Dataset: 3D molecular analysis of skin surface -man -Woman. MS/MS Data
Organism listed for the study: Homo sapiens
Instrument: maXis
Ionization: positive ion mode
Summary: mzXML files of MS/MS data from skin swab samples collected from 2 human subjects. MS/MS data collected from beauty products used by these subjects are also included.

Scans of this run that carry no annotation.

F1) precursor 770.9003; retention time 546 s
{769.3262/23;769.0344/72;768.5703/41;768.5188/18;767.9636/17;767.5363/30;758.2401/23;755.2406/27;750.2781/17;738.6113/17;728.8828/24;728.7914/29;707.2728/24;702.8592/46;648.8367/17;634.8676/43;618.4412/21;614.4692/21;566.8892/31;566.8412/18;498.8990/46;448.9525/20;431.9283/17;430.9178/100;406.9427/17;362.9213/70;358.1495/19;339.9614/16;299.1967/21;294.9373/21;271.9776/19;270.9783/18;226.9510/97;158.9619/44;135.0001/25;90.9924/18}

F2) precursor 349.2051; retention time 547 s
{347.1646/100;347.1345/45;298.9490/61;100.0724/55}

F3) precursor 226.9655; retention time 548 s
{212.1172/3;210.1339/9;198.1464/12;197.1118/8;195.0899/8;186.1253/8;184.9931/10;180.1743/7;170.0952/7;167.1420/12;161.9682/8;159.8355/3;159.1771/4;158.9625/100;158.0194/11;149.1381/9;116.9507/11;90.9744/14}

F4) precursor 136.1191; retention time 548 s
{134.1294/22;134.0786/75;133.0857/24;123.0910/25;122.0859/59;121.0872/100;120.0939/28;120.0786/26;106.0614/16;93.0557/27}

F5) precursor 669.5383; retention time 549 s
{668.0182/25;667.8022/33;667.5445/25;667.3990/30;667.0258/25;666.8257/29;666.6351/36;649.4652/31;649.3942/39;644.0154/46;639.8865/31;634.9182/31;634.8781/34;632.8392/34;625.5003/28;583.9180/33;532.8688/31;488.4677/26;477.2094/34;465.2064/31;431.9076/26;430.9295/41;430.9158/27;430.9061/40;401.9288/29;369.0421/33;362.9297/31;330.0302/26;329.2427/27;312.2943/27;311.2921/52;297.0049/31;294.9434/39;226.9486/100;132.9893/35}

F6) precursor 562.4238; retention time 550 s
{560.3773/31;560.2424/15;559.3837/69;559.3056/26;558.8257/17;551.2504/17;531.2395/18;529.8325/22;521.4250/22;521.3024/21;516.3170/21;501.3442/17;500.2978/18;498.9035/19;495.2502/19;491.1892/21;442.2364/22;430.9161/100;427.0829/17;411.2691/24;401.2151/22;389.2571/18;362.9281/32;356.9417/24;353.2223/33;309.1736/18;294.9377/18;226.9486/36}

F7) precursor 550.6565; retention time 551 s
{548.2460/13;547.6684/29;547.4636/16;536.9969/23;528.9724/25;525.3171/24;519.8179/31;481.2675/32;472.9073/21;466.2458/20;463.2130/19;432.8303/16;431.0728/14;347.9061/15;312.1898/20;303.1436/28;301.2170/19;299.3492/41;298.3466/100;297.8182/27;296.3350/24;294.9373/18;274.9522/21;251.1576/27;226.9632/33;209.0421/24;185.8865/27}

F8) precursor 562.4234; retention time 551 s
{560.7984/38;560.5317/28;560.4199/44;560.3379/25;560.3115/30;559.3795/55;559.3198/30;540.9141/42;539.3234/24;498.9127/52;497.9418/30;494.8961/27;494.2766/34;493.1094/28;491.9216/30;447.9076/25;444.8387/39;441.2453/24;430.9129/59;425.1279/28;397.1006/38;362.9198/58;357.8897/29;294.9647/44;275.1931/25;237.1402/33;226.9501/100;221.9128/30;204.9171/36;202.9989/33;198.9904/32;158.9612/26;128.9452/33}

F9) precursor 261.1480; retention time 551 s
{259.1058/100;259.0762/94;206.0837/55}

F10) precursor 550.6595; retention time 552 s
{548.8708/21;548.4980/13;548.4374/12;548.3741/16;547.3103/13;546.7286/14;516.7606/17;507.4176/13;505.2013/16;485.3332/21;481.2657/15;479.2636/13;469.9310/19;468.2072/20;467.1314/16;440.8820/14;437.3254/17;430.9285/18;418.8459/17;379.2802/20;357.1977/16;337.1096/18;300.3579/19;299.3476/16;298.3460/100;296.3322/21;286.7562/16;282.1754/16;265.9572/21;226.9476/14;183.0948/18}

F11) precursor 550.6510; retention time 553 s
{549.1265/23;548.5127/18;548.3326/18;547.7906/21;536.9980/22;526.0847/22;482.2964/26;481.2759/37;481.1855/24;479.2381/22;435.3185/30;430.8960/16;416.8575/18;385.0688/21;371.9345/16;364.1930/18;350.9381/15;313.3024/23;300.3549/23;299.3512/48;299.1113/20;298.3507/100;296.3235/22;281.9685/25;270.9750/17;265.9867/17;265.9575/27;234.0012/18;213.0083/26;199.0891/19}

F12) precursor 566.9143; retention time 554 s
{565.3737/12;565.1146/5;564.9916/4;564.3770/11;564.3391/11;563.8996/4;563.4556/9;563.4083/16;522.6036/11;520.8448/5;500.9132/10;499.2802/12;498.8935/10;498.5869/15;498.3736/9;481.2134/10;451.9265/10;430.9142/54;430.1240/6;426.0524/13;397.9941/10;364.9566/13;363.9254/20;362.9262/52;360.9082/10;358.3386/8;319.9409/10;295.9495/13;294.9376/27;243.1099/9;239.0412/6;227.9546/9;227.2178/6;226.9503/100;163.0263/10;158.9616/10}

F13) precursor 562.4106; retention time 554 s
{560.8043/29;560.4179/29;560.3802/22;559.3789/26;559.3044/21;559.1750/22;549.5944/33;541.9616/36;529.8016/35;519.2974/29;517.2545/28;498.9290/23;494.7688/32;493.1458/26;492.3905/22;430.9150/100;404.0667/40;392.1645/21;387.2153/37;386.1784/25;362.9274/37;357.1117/21;315.2319/30;295.1943/25;294.9413/36;288.9273/30;270.9979/36;269.9965/22;227.9502/30;226.9513/25;206.9019/36;182.8878/32;158.9646/33;156.9809/23;111.9108/28}

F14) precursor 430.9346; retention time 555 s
{429.3152/6;429.2524/6;429.1845/7;428.7724/9;428.2451/4;383.9380/5;366.0339/5;363.9394/7;362.9298/10;362.3354/7;334.1472/5;318.8641/8;311.3339/6;311.3023/11;294.9385/13;259.2577/4;229.2202/5;229.0063/9;228.9762/3;228.9538/5;227.9490/5;227.0023/4;226.9528/100;184.8876/6;158.9752/6;90.9833/2}

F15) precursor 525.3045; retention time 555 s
{523.5909/100;522.5994/83;522.2818/38;522.1772/34;520.2602/17;506.3217/20;493.2794/36;490.2877/50;486.2427/39;455.3474/23;437.2104/50;430.9258/61;403.2160/37;391.9565/21;389.8596/27;388.8546/32;386.2262/33;363.9204/45;352.8910/30;320.8754/36;265.9613/41;214.1166/41;129.9895/35}

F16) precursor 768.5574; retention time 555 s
{766.5447/17;766.2032/13;766.1100/13;766.0084/13;765.4958/9;765.1456/10;765.0250/10;764.8244/13;758.5665/10;754.8937/13;753.2000/10;723.3256/11;720.8340/14;705.9640/10;703.8561/10;702.8560/26;634.8792/73;629.2480/10;616.5895/13;567.9290/11;566.8937/17;524.5762/10;502.7953/10;498.9039/21;493.8496/12;465.1612/9;431.9218/15;430.9084/28;406.3065/23;391.1611/12;378.8708/10;362.9251/19;319.7565/15;226.9507/100;158.9654/15;135.0029/10}

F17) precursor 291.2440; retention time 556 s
{289.2129/18;289.1488/26;289.1345/38;286.7269/11;276.1225/9;273.2164/50;271.1983/13;253.1903/15;226.9783/17;226.9516/51;224.8728/16;218.8829/27;179.0630/18;160.1320/100;158.9694/32;120.9682/32}

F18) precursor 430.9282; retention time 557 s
{429.3191/15;429.2590/9;429.2104/8;429.1642/6;428.7232/9;428.2290/9;415.2271/8;397.2414/7;388.3645/4;363.9320/2;362.9723/10;362.9272/71;320.8571/4;312.2898/6;311.2997/5;296.3209/3;295.9854/4;294.9362/45;275.1647/7;265.0764/9;260.9266/8;247.0792/11;228.1041/10;227.9545/18;227.0714/7;227.0175/4;226.9828/7;226.9508/100;226.7657/12;208.1120/6;192.1629/7;158.9630/11}

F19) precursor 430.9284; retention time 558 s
{429.3907/5;429.3261/8;429.2423/6;429.2134/8;428.4594/4;428.3647/6;428.3029/4;428.2205/7;415.2471/8;402.3136/4;366.1323/5;364.9498/14;363.7838/10;362.9258/12;316.9342/7;307.2188/8;294.9386/16;253.0827/7;244.9693/7;229.0064/3;228.8047/4;227.9526/9;227.0773/7;226.9510/100;226.7926/5;158.9660/7;90.9778/9}

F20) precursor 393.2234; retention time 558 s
{391.2635/61;391.1835/80;375.3623/57;361.2039/76;353.2051/71;324.9438/55;294.1702/63;260.9618/84;259.9118/80;226.9498/100;226.0351/43;134.9984/80;113.1078/69}

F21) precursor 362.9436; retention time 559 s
{361.2456/9;361.1477/22;361.1052/6;360.2177/5;358.2114/3;294.9353/7;293.9417/8;292.0276/8;229.0878/7;227.9598/7;227.0474/4;227.0264/3;226.9509/100;191.0308/8;158.9621/24;142.0565/11;111.1315/7}

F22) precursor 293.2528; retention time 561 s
{291.2360/8;291.1375/3;280.8345/5;275.1186/3;274.2150/8;273.7605/3;273.2120/20;232.0640/7;227.9559/12;227.7376/6;226.9510/100;195.0923/10;161.1421/12;160.1315/53;158.9631/44;142.1230/8;140.1185/17;112.0754/15;102.0895/10;90.9758/10}

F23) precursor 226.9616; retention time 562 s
{225.1115/29;225.0279/24;212.1267/18;211.1194/16;209.1033/25;201.9691/25;193.9764/24;185.1040/24;184.9795/26;183.0927/15;163.9654/21;162.0474/13;159.0898/26;158.9636/100;131.0829/23;130.9577/20;115.0545/27;90.9757/18}

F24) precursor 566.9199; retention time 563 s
{565.3758/20;565.3332/11;565.1866/11;564.5954/11;563.5557/9;563.4896/9;544.8523/10;503.1834/12;497.3667/14;496.2446/7;485.2076/10;481.2710/12;469.1262/12;432.9189/10;432.0582/12;432.0251/9;431.3678/9;430.9144/73;428.7393/8;420.8898/9;365.9348/13;365.2957/5;363.9355/23;362.9250/74;323.0526/10;296.9889/10;295.9885/10;294.9351/13;284.0612/13;246.9320/15;228.9533/15;227.9506/15;227.1822/5;226.9505/100;158.9605/17;90.9738/13}

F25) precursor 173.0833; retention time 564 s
{171.0625/60;160.1103/81;160.0776/75;159.0872/75;158.1199/100;148.9734/70;147.0972/57}

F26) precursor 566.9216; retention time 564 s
{565.4092/12;565.3580/12;565.3407/15;564.4106/15;564.2925/11;563.8955/15;563.8483/12;519.3705/8;499.8989/10;483.2763/12;479.2168/14;437.1850/13;432.9020/13;431.9131/9;430.9132/46;429.1305/18;388.0384/8;370.8689/12;364.9274/10;363.9294/10;362.9257/81;360.0133/14;324.9434/9;320.8673/8;305.1399/13;296.9955/9;294.9342/27;293.9890/11;241.0360/8;234.1567/13;228.9519/11;227.9715/14;226.9931/18;226.9529/100;207.8821/11;158.9641/30}

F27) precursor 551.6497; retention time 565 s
{549.7681/7;549.3921/8;549.3156/12;549.1358/13;536.8839/14;535.4970/12;513.3665/12;510.6021/13;500.2643/10;487.3797/9;486.3611/7;484.9667/7;419.2505/15;418.9124/9;347.1248/9;301.9612/8;300.3486/15;299.3554/22;298.3440/100;297.0267/12;284.6988/9;281.9791/11;280.9776/10;267.1405/10;254.9347/11}

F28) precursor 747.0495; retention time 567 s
{745.4973/41;745.4299/53;745.1871/52;744.8523/66;744.5374/37;744.4520/36;744.4016/46;744.1519/53;744.0108/44;743.8806/41;742.8986/35;728.9561/40;727.3936/45;726.4065/51;719.4996/37;709.4740/40;610.9752/39;610.9225/60;605.9051/45;593.5090/39;515.9444/39;479.2177/41;430.9120/37;362.9392/44;286.9091/40;270.9758/100;268.9618/49;265.9583/38;242.9245/37;227.9538/41;226.9577/62;200.9544/40;135.0020/79;111.9132/38}

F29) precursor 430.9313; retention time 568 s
{429.3131/11;429.1721/8;428.3069/6;428.2410/5;415.2551/7;414.1894/4;365.0182/8;363.9273/6;362.9257/59;344.2060/5;311.2917/6;296.9478/4;294.9413/22;265.3257/8;259.0463/7;258.0097/6;257.1028/8;252.8865/7;227.0563/6;227.0293/6;226.9519/100;213.0494/9;158.9637/30;101.0586/10}

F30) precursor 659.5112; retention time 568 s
{657.9128/14;657.4944/14;657.4536/17;657.3580/100;656.3877/14;655.6793/25;642.1158/24;633.0020/29;607.4043/18;592.4977/16;591.4973/34;589.3277/14;527.9402/16;524.8293/15;498.8989/13;483.3599/15;474.9408/15;469.9153/26;435.3236/15;430.9086/19;422.8803/17;420.8817/15;408.7768/19;394.9996/20;388.7407/15;369.1966/13;317.9445/16;304.0150/16;294.9453/13;270.9754/15;255.9301/18;253.0637/15;226.9575/30;221.0815/15;217.9301/16;134.9960/14}

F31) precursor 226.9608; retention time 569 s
{225.1287/11;221.1873/11;207.0991/13;200.1430/15;197.1047/15;188.9074/7;184.9573/11;171.0907/13;170.0824/14;159.9664/19;158.9645/100;156.9108/6;140.9907/14;122.0865/14;121.0882/15;111.0744/12;90.9754/16}

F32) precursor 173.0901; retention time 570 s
{171.0907/30;160.1101/95;159.1021/59;158.9789/76;156.1043/39;133.0766/100;107.9634/63}

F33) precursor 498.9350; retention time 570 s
{497.3761/6;497.3014/8;496.8134/7;496.7307/7;496.3215/6;496.2522/4;487.1306/4;458.9403/6;457.1210/6;455.3359/6;434.9430/5;430.9177/6;370.9856/4;365.1755/4;364.9338/9;362.9283/19;361.4019/3;319.9146/7;318.8549/7;299.1203/5;294.9382/10;227.9550/6;227.0014/7;226.9502/100;226.9169/7;226.1832/3;173.0766/6;161.1560/2;158.9623/13;156.1362/5}

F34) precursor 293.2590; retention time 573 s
{291.1384/11;274.2126/17;273.2198/25;253.1504/11;226.9533/48;210.0149/11;161.1331/14;160.1326/100;159.9708/19;158.9630/88;158.1164/19;143.1269/8;142.1170/10;118.8776/10;91.9818/20;85.0617/7;76.9095/13}

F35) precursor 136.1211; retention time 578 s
{134.0958/20;134.0800/15;122.9269/7;122.0846/11;121.0869/100;120.0778/17;119.0704/14;108.0744/13;107.0725/35;106.0697/22;105.0529/21;94.0677/6;93.0572/23}

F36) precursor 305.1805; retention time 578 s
{303.1348/100;303.1036/26;301.3775/30;261.7343/42;259.1141/62;228.9769/61;207.1349/70;196.9957/59;128.9512/68}

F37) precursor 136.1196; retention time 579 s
{134.1088/28;134.0955/32;134.0778/80;124.0702/16;122.0879/23;121.1115/15;121.0896/100;120.0813/18;119.9341/6;108.0848/31;107.0709/17;106.0615/27}

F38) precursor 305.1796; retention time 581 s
{303.1551/100;303.1043/99;294.0066/51;288.9349/63;285.2802/56;264.0797/71;245.0663/53;172.0303/67}

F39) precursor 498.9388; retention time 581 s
{497.2733/7;497.2239/6;497.1129/6;496.3901/2;496.2909/7;496.2394/4;493.4906/4;469.1773/3;459.9482/5;457.3913/8;434.8997/2;430.9088/11;425.3754/7;363.9582/7;362.9254/16;362.3505/6;298.0257/6;295.3114/2;294.9900/3;294.9374/4;294.7782/6;294.2216/3;292.9601/4;227.2428/3;226.9849/8;226.9516/100;158.9634/12;90.9769/7}

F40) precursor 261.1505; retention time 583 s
{259.1654/100;259.1046/58;259.0725/39;135.0039/78}
